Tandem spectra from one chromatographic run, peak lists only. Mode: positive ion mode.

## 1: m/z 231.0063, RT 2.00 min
86.0966|11; 124.9594|6; 176.9605|6; 231.0062|100

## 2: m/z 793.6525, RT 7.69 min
86.0964|10; 124.9997|6; 184.0731|100

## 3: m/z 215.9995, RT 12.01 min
87.9771|100; 173.9887|63

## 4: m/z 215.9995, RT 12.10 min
87.9771|100; 173.9886|65

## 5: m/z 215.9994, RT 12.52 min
87.9770|100; 173.9884|65

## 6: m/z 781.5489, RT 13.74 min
86.0966|11; 124.9999|11; 146.9817|4; 184.0734|100; 185.0764|27; 186.0788|5; 629.6072|4

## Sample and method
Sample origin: Tunicata
Mass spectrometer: Q Exactive
Preparation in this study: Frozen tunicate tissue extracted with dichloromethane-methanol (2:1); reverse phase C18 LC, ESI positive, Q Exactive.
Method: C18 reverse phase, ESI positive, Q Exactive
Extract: dichloromethane-methanol (2:1)
Strain: Didemnum sp - Orange
Material: tunicate tissue
Dataset: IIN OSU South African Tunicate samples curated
